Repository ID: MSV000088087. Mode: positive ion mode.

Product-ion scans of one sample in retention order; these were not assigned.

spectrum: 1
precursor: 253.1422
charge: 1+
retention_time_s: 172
mass: [253.141,123.081,81.070,95.085,193.122,135.081,93.070,86.097,166.087,175.112,121.101,235.170,107.086,71.049,237.148,79.054,209.129,136.076,135.868,125.060,58.953,65.987]
rel_int: [100,10,9,9,9,8,7,7,6,6,6,5,5,5,5,5,5,5,5,5,4,4]

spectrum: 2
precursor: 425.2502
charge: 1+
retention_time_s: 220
mass: [425.250,72.081,90.977,91.887,283.168,220.935,91.890,200.070,84.081,241.106,220.235,253.903,387.219,126.931,92.130,131.883,366.418,341.010,55.055,66.034,61.011]
rel_int: [100,28,19,14,12,12,11,11,10,9,9,9,9,9,9,9,9,8,8,8,8]

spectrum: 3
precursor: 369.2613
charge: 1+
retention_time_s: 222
mass: [369.261,81.070,109.102,217.107,199.779]
rel_int: [100,6,4,4,3]

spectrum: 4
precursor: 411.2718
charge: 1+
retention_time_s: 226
mass: [411.272,70.065,351.250,91.889,229.155,281.748,84.081,215.164,109.101,201.091,352.816,342.972,85.952,323.692,213.836,271.230,179.844,166.925,377.201,50.961,200.200,130.036]
rel_int: [100,14,14,6,6,6,6,6,5,5,5,5,5,5,5,5,5,5,5,4,4,4]

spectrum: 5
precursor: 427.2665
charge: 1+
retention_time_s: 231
mass: [427.267,81.070,335.220,356.750,380.407,300.863,337.235,86.096,118.890,53.013]
rel_int: [100,1,1,1,1,1,1,1,1,1]

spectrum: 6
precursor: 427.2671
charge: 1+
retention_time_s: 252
mass: [427.267,81.070,70.065,84.081,95.085,354.962,267.961,59.897]
rel_int: [100,11,10,8,8,6,6,5]

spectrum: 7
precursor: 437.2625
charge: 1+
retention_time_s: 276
mass: [437.264,109.101,416.388,189.074,103.897,81.070,174.080,164.855,250.944,277.138,267.290,312.871,56.992,89.901,106.909,115.973,51.014]
rel_int: [100,9,7,7,6,6,6,6,6,6,5,5,5,5,5,5,4]

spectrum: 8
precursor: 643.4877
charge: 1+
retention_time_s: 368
mass: [343.222,345.238,344.225]
rel_int: [100,32,28]

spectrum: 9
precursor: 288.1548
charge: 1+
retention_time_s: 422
mass: [288.155,184.890,169.086,97.065,127.076,227.128,151.112,123.081,157.123,91.888,194.031,101.060,107.967,197.980,80.109,167.108,62.982,90.977,138.157,61.942,51.893]
rel_int: [100,11,10,9,8,7,6,5,5,5,5,5,4,4,4,4,4,4,4,3,3]

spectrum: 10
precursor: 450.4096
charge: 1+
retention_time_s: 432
mass: [450.410,105.070,89.060,97.065,91.889,95.086,81.070,113.060,133.086,99.044,239.149,57.070,57.034,155.093,123.081,240.856,110.001,181.212,294.215,59.022]
rel_int: [100,19,19,14,12,11,11,10,10,9,9,8,7,6,6,6,6,6,6,5]

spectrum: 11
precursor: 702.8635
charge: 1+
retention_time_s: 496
mass: [226.952,158.964,90.977,362.926,294.940,91.887,91.890,316.838,225.806,153.152,502.199,358.719,159.968]
rel_int: [100,66,56,13,6,4,3,2,2,2,2,2,2]

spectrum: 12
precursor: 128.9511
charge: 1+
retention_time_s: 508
mass: [87.004,113.964,77.999,88.953,84.045,96.009,86.007,111.969,112.967,84.081,87.055]
rel_int: [100,61,11,10,9,8,7,5,4,4,3]

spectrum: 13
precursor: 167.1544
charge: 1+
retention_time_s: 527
mass: [84.960,102.970,167.154,120.981,143.997,125.987,146.030,109.065,89.060,128.020]
rel_int: [100,16,11,6,5,4,3,3,2,2]
